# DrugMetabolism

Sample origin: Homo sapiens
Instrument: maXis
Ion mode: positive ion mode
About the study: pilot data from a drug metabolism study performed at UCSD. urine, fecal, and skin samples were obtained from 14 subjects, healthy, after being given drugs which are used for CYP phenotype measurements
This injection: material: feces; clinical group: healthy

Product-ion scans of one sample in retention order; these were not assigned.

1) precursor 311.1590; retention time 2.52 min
intense [above 25% of base peak]: 311.160
moderate [5-25%]: 105.029, 141.061, 162.054, 168.076, 171.023, 180.122, 186.113, 197.104, 210.065, 246.969, 250.108, 275.169, 294.158, 295.145, 295.185, 309.141, 309.158

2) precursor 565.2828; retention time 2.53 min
intense [above 25% of base peak]: 565.284
moderate [5-25%]: 337.105, 563.138
faint [below 5%]: 235.137, 249.072, 257.067, 332.085, 338.100, 365.025, 436.498, 463.324, 483.549, 508.441, 527.165, 547.237, 562.330, 563.273, 563.389

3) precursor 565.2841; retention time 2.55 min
intense [above 25% of base peak]: 565.282
moderate [5-25%]: 267.049, 337.098, 563.140, 563.158
faint [below 5%]: 233.087, 233.117, 253.140, 285.070, 365.140, 414.111, 419.180, 420.162, 503.219, 503.300, 528.657, 558.692, 562.113

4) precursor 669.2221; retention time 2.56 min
intense [above 25% of base peak]: 267.051, 285.063, 459.130, 460.132
moderate [5-25%]: 249.041, 280.852, 387.120, 459.191, 510.795, 600.334, 603.192, 614.260, 622.032
faint [below 5%]: 286.048, 407.693, 461.136, 552.116, 667.336

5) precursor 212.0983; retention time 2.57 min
intense [above 25% of base peak]: 149.056, 165.089, 193.084
moderate [5-25%]: 123.041, 194.087
faint [below 5%]: 150.060, 175.071

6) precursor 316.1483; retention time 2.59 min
intense [above 25% of base peak]: 149.057, 316.147
moderate [5-25%]: 105.030, 147.970, 150.088, 157.062, 166.126, 185.013, 219.765, 233.070, 238.098, 239.167, 245.031, 249.114, 279.137, 295.165, 305.096, 311.114

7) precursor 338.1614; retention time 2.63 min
intense [above 25% of base peak]: 338.162
moderate [5-25%]: 135.117, 164.067, 187.096, 201.066, 235.109, 245.077, 256.059, 285.144, 305.096, 307.691, 314.137, 319.128, 322.216, 336.153
faint [below 5%]: 180.101, 219.083, 336.237

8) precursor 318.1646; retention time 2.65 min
intense [above 25% of base peak]: 150.059, 318.167
moderate [5-25%]: 88.036, 101.055, 124.046, 149.076, 151.086, 209.051, 218.118, 264.103, 266.079, 266.932, 268.934, 270.211, 275.095, 282.006, 301.106, 316.198

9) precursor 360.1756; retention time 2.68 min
intense [above 25% of base peak]: 360.177
moderate [5-25%]: 86.092, 208.993, 322.076, 329.115, 358.240, 358.666
faint [below 5%]: 126.086, 186.092, 192.105, 250.100, 269.067, 320.103, 335.967, 340.165, 342.161, 351.133, 358.177

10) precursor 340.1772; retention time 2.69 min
intense [above 25% of base peak]: 338.107, 340.179
moderate [5-25%]: 163.074, 268.092, 312.064, 323.182, 338.190
faint [below 5%]: 74.928, 89.054, 175.089, 182.079, 208.059, 249.099, 256.044, 281.184, 297.095, 311.122, 338.161

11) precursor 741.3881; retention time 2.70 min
intense [above 25% of base peak]: 741.387
faint [below 5%]: 241.128, 343.044, 354.980, 482.046, 519.830, 538.733, 539.705, 587.036, 612.051, 675.476, 686.177, 706.750, 718.532, 721.412, 725.251, 734.308, 737.341

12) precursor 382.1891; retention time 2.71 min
intense [above 25% of base peak]: 382.190
faint [below 5%]: 89.057, 129.059, 177.111, 180.106, 215.022, 223.119, 229.111, 247.074, 251.100, 252.127, 264.058, 274.139, 300.079, 305.116, 348.224, 349.177, 379.684

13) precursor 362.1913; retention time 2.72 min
intense [above 25% of base peak]: 362.193
moderate [5-25%]: 133.081, 144.075, 177.111, 360.185
faint [below 5%]: 89.054, 104.011, 125.047, 134.051, 140.069, 163.093, 167.953, 187.110, 207.080, 271.103, 305.238, 306.156, 335.129

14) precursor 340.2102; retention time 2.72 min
intense [above 25% of base peak]: 133.083, 163.072, 177.111, 338.109
moderate [5-25%]: 80.051, 87.038, 89.053, 155.098, 164.067, 165.030, 167.107, 199.120, 214.118, 229.036, 236.133, 253.111, 276.162, 286.104

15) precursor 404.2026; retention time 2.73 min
intense [above 25% of base peak]: 404.202
faint [below 5%]: 87.040, 89.055, 99.043, 133.085, 136.080, 180.109, 219.082, 219.119, 252.126, 388.215, 393.210, 393.708, 394.217, 401.694, 402.200, 402.226, 402.702

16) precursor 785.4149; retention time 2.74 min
intense [above 25% of base peak]: 785.414
faint [below 5%]: 273.111, 299.105, 300.180, 310.844, 375.213, 487.204, 488.750, 500.022, 550.227, 559.673, 588.124, 609.312, 628.327, 764.432, 766.250, 781.445, 781.877

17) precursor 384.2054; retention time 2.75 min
intense [above 25% of base peak]: 384.205
moderate [5-25%]: 382.187
faint [below 5%]: 133.083, 138.060, 144.078, 153.080, 155.066, 163.101, 167.091, 177.087, 177.108, 199.099, 221.086, 243.123, 288.150, 330.974, 354.203, 381.693

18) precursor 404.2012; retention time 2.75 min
intense [above 25% of base peak]: 404.201
moderate [5-25%]: 173.081, 393.211, 402.199
faint [below 5%]: 129.052, 133.070, 153.079, 166.089, 221.146, 267.042, 327.144, 337.046, 340.183, 350.131, 353.003, 358.220, 387.224, 394.206

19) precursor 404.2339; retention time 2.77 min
intense [above 25% of base peak]: 133.083, 144.075, 167.067, 375.208, 404.238
moderate [5-25%]: 89.055, 134.081, 149.058, 155.091, 163.092, 175.088, 175.129, 177.111, 263.149, 370.100, 387.171, 388.185, 402.219

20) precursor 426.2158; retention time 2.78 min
intense [above 25% of base peak]: 426.214
moderate [5-25%]: 89.053, 133.083, 208.100, 259.039, 415.744, 423.722
faint [below 5%]: 124.077, 142.943, 147.010, 198.119, 305.158, 340.151, 359.128, 368.079, 415.203, 415.234, 423.204

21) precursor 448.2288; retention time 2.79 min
intense [above 25% of base peak]: 448.229
faint [below 5%]: 133.089, 144.079, 176.102, 177.116, 178.121, 245.072, 268.096, 287.131, 296.157, 318.181, 353.109, 393.204, 415.164, 438.236, 445.217, 445.726, 446.216

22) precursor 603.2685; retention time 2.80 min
intense [above 25% of base peak]: 415.164
moderate [5-25%]: 245.065, 246.070, 263.080, 416.166, 433.173, 567.303, 567.797
faint [below 5%]: 401.123, 417.165, 437.237, 525.205, 558.571, 564.752

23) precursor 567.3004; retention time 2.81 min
intense [above 25% of base peak]: 564.289, 567.299
moderate [5-25%]: 133.084, 556.308, 564.787, 565.295
faint [below 5%]: 177.096, 195.116, 239.147, 281.164, 331.178, 349.188, 437.237, 481.263, 507.288, 530.196, 542.273, 556.811

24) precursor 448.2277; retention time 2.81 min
intense [above 25% of base peak]: 448.227
moderate [5-25%]: 89.056, 133.085, 445.221
faint [below 5%]: 187.108, 212.976, 236.091, 253.097, 263.136, 269.099, 334.736, 368.685, 384.104, 407.062, 417.746, 426.039, 437.742, 446.242

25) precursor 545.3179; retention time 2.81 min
intense [above 25% of base peak]: 89.054, 133.086, 177.109, 219.121, 244.116, 287.145, 305.181, 309.192, 327.201, 361.176, 440.030, 462.109, 466.195, 518.188, 527.247, 528.350, 542.280, 543.255

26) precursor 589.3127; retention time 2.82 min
intense [above 25% of base peak]: 589.311
moderate [5-25%]: 578.320, 586.305, 586.807, 587.305
faint [below 5%]: 89.054, 133.083, 272.159, 284.176, 287.142, 327.209, 419.227, 459.281, 481.260, 523.812, 556.310, 558.016, 578.832

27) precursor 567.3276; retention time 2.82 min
intense [above 25% of base peak]: 89.055, 133.082, 134.086, 157.081, 177.109, 239.151, 348.715, 415.251, 564.286
moderate [5-25%]: 137.059, 178.117, 195.121, 243.119, 288.092, 341.031, 382.239, 564.782, 565.288

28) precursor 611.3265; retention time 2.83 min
intense [above 25% of base peak]: 611.327
moderate [5-25%]: 133.083, 600.333, 608.320, 608.819, 609.334
faint [below 5%]: 89.053, 177.104, 233.069, 261.126, 393.213, 420.235, 437.242, 578.316, 600.834, 601.329, 601.835, 609.825

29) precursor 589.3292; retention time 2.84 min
intense [above 25% of base peak]: 89.054, 133.082, 177.107, 586.302, 586.802
moderate [5-25%]: 155.067, 195.123, 199.096, 239.152, 287.140, 294.165, 327.201, 375.204, 545.819, 578.328, 578.833, 587.307, 587.805

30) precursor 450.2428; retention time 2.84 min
intense [above 25% of base peak]: 450.245
moderate [5-25%]: 133.087, 188.099, 448.227
faint [below 5%]: 89.054, 144.077, 177.108, 191.122, 207.120, 389.052, 391.234, 395.186, 413.990, 435.206, 441.747, 447.230, 448.179, 448.729

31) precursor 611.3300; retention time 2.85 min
intense [above 25% of base peak]: 611.330
moderate [5-25%]: 133.084, 177.111, 600.333, 608.316, 608.816, 609.329
faint [below 5%]: 89.054, 155.070, 305.172, 345.181, 371.216, 375.199, 470.262, 486.260, 600.837, 601.335, 609.815

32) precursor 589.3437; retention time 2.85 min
intense [above 25% of base peak]: 89.053, 133.082, 175.091, 177.109, 195.124, 199.097, 239.150, 243.113, 307.155, 337.104, 345.173, 375.209, 415.253, 567.332, 586.038, 586.302
moderate [5-25%]: 134.085, 332.181

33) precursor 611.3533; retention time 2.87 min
intense [above 25% of base peak]: 89.055, 133.084, 287.152, 608.312
moderate [5-25%]: 177.113, 239.152, 243.119, 283.173, 319.186, 327.196, 345.180, 371.226, 415.252, 449.256, 470.279, 600.336, 608.813, 609.324

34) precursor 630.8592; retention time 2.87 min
intense [above 25% of base peak]: 89.056, 133.083, 177.108, 622.347, 622.845
moderate [5-25%]: 87.037, 134.084, 155.071, 175.095, 199.093, 239.151, 331.176, 349.180, 375.195, 419.227, 437.236, 623.353, 623.854

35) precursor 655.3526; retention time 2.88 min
intense [above 25% of base peak]: 655.352
moderate [5-25%]: 644.358, 644.865, 652.341, 652.848, 653.350
faint [below 5%]: 89.055, 133.083, 177.111, 221.136, 239.144, 331.174, 337.103, 349.179, 393.211, 437.240, 525.291, 645.365

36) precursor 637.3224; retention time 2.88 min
intense [above 25% of base peak]: 344.172, 637.321
moderate [5-25%]: 343.164, 345.176, 469.258, 512.237, 633.839, 634.343, 634.844
faint [below 5%]: 89.054, 133.080, 177.111, 271.143, 285.154, 468.261, 470.261, 513.243, 633.361

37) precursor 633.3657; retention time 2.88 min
intense [above 25% of base peak]: 89.055, 133.082, 343.170, 344.173, 469.250, 630.330
moderate [5-25%]: 87.039, 177.111, 239.153, 316.178, 371.225, 459.277, 503.292, 512.233, 622.348, 630.828, 631.325, 631.368

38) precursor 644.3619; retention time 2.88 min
intense [above 25% of base peak]: 89.055, 133.083, 155.065, 177.103, 199.095, 305.157, 349.180, 375.202, 393.208, 437.238, 481.256, 525.280, 600.340, 642.377, 644.360
moderate [5-25%]: 283.171, 569.315, 633.366

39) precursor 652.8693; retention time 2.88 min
intense [above 25% of base peak]: 89.053, 133.083, 337.104, 644.361
moderate [5-25%]: 111.038, 144.074, 177.108, 221.134, 243.121, 265.143, 338.111, 375.200, 437.233, 525.280, 613.346, 622.026, 644.862, 645.371

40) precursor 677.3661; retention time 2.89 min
intense [above 25% of base peak]: 677.363
moderate [5-25%]: 666.371, 674.357, 674.857, 675.386
faint [below 5%]: 89.054, 131.068, 133.082, 177.109, 349.182, 365.133, 365.157, 371.231, 393.209, 437.242, 666.875, 667.373, 675.858

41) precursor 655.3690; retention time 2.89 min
intense [above 25% of base peak]: 89.055, 133.082, 177.110, 652.343, 652.847, 653.344
moderate [5-25%]: 87.039, 175.094, 239.148, 243.128, 287.143, 327.199, 331.176, 337.104, 338.102, 415.253, 644.359, 645.359

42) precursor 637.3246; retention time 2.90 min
intense [above 25% of base peak]: 344.172, 637.322
moderate [5-25%]: 133.082, 343.165, 345.176, 468.253, 469.257, 470.260, 512.236, 633.845, 634.347
faint [below 5%]: 177.102, 329.146, 332.172, 431.783, 526.963, 529.327, 635.315

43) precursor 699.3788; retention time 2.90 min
intense [above 25% of base peak]: 699.377
moderate [5-25%]: 89.055, 133.083, 177.108, 644.016, 696.369, 696.872, 697.385
faint [below 5%]: 175.096, 199.090, 415.260, 459.274, 666.371, 667.386, 688.378, 688.882, 689.388, 697.867

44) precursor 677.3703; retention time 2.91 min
intense [above 25% of base peak]: 677.365
moderate [5-25%]: 89.055, 133.082, 177.110, 666.373, 674.356, 674.860, 675.366
faint [below 5%]: 134.084, 155.070, 199.093, 221.138, 243.124, 250.141, 375.202, 666.884, 667.371, 675.851

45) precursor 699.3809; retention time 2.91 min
intense [above 25% of base peak]: 699.377
moderate [5-25%]: 133.083, 177.109, 688.389, 696.368, 696.869, 697.371
faint [below 5%]: 89.056, 131.062, 180.098, 239.146, 283.173, 305.153, 327.198, 437.231, 525.286, 569.303, 688.886

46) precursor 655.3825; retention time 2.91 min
intense [above 25% of base peak]: 89.055, 133.081, 177.114, 371.226, 459.280, 652.343, 652.845, 653.364
moderate [5-25%]: 87.038, 134.083, 195.124, 221.138, 327.190, 337.105, 483.179, 525.309, 644.350, 644.873

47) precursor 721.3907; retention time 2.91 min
intense [above 25% of base peak]: 721.388
moderate [5-25%]: 89.056, 133.083, 710.402, 718.375, 718.905, 719.388
faint [below 5%]: 180.091, 221.141, 287.147, 300.042, 309.202, 331.175, 437.241, 559.695, 688.403, 689.396, 719.445

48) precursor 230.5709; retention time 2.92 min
intense [above 25% of base peak]: 105.030, 179.002, 197.010, 215.021
moderate [5-25%]: 145.011, 149.056, 150.060, 152.044, 160.988, 163.026, 181.033, 207.050, 225.059
faint [below 5%]: 89.057, 151.064, 161.991

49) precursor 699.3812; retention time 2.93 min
intense [above 25% of base peak]: 696.873, 699.376
moderate [5-25%]: 89.055, 133.083, 177.110, 283.174, 688.386, 688.888, 696.365, 697.385
faint [below 5%]: 195.121, 221.136, 309.200, 371.222, 375.204, 437.233, 493.177, 697.875

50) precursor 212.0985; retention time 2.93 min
intense [above 25% of base peak]: 105.029, 149.057
moderate [5-25%]: 150.060

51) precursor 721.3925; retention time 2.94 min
intense [above 25% of base peak]: 721.392
moderate [5-25%]: 89.056, 133.083, 177.110, 710.401, 718.380, 718.882, 719.389
faint [below 5%]: 87.040, 144.073, 155.064, 219.115, 221.137, 249.135, 327.198, 463.261, 470.280, 710.901

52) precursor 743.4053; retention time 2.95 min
intense [above 25% of base peak]: 743.405
moderate [5-25%]: 89.054, 133.084, 732.422, 740.400, 740.910, 741.406
faint [below 5%]: 87.039, 177.108, 178.114, 200.100, 221.138, 239.147, 309.190, 349.184, 371.233, 732.926, 733.407

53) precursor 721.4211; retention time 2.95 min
intense [above 25% of base peak]: 89.056, 133.082, 177.110, 283.174, 327.198, 718.377, 718.893
moderate [5-25%]: 87.045, 111.037, 217.107, 239.146, 287.148, 354.221, 371.222, 460.315, 508.272, 710.398, 719.405

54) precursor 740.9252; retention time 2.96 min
intense [above 25% of base peak]: 133.084, 177.107, 732.415, 732.917
moderate [5-25%]: 87.041, 155.063, 233.074, 243.120, 263.112, 331.177, 337.105, 375.202, 437.230, 558.157, 569.336, 635.340, 730.437, 733.397

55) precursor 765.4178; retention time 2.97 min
intense [above 25% of base peak]: 765.417
moderate [5-25%]: 89.055, 133.083, 762.406, 762.915, 763.436
faint [below 5%]: 177.110, 287.150, 305.154, 309.191, 437.237, 489.836, 512.687, 732.909, 733.923, 754.410, 754.918, 755.937

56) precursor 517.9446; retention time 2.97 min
intense [above 25% of base peak]: 133.082, 515.936, 516.271, 517.942
moderate [5-25%]: 89.055, 177.111, 180.103, 333.142, 368.122, 377.132, 391.200, 415.260, 437.233, 463.246, 481.265, 487.537, 498.199, 515.817

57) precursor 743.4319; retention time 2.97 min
intense [above 25% of base peak]: 89.054, 133.084, 177.109, 327.218, 732.416, 740.403, 740.929, 741.423
moderate [5-25%]: 117.092, 221.142, 393.209, 527.345, 583.553, 627.265, 648.234, 673.929, 732.372, 733.414

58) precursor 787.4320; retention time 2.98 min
intense [above 25% of base peak]: 787.427
moderate [5-25%]: 177.111, 437.234, 463.248, 776.423, 784.433, 784.933, 785.421
faint [below 5%]: 89.052, 134.086, 135.092, 307.184, 459.289, 525.289, 776.941, 777.446, 784.385, 785.005

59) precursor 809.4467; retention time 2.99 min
intense [above 25% of base peak]: 809.444
moderate [5-25%]: 798.458, 806.426, 806.954, 807.460
faint [below 5%]: 89.056, 133.083, 134.087, 177.111, 179.070, 234.084, 345.078, 525.280, 560.827, 659.053, 754.517, 798.945, 799.456

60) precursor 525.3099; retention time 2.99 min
intense [above 25% of base peak]: 89.054, 133.081, 177.107
moderate [5-25%]: 91.072, 107.068, 182.084, 186.112, 195.128, 233.079, 244.124, 327.200, 415.252, 452.529, 457.551, 463.257, 507.274, 512.499, 517.258
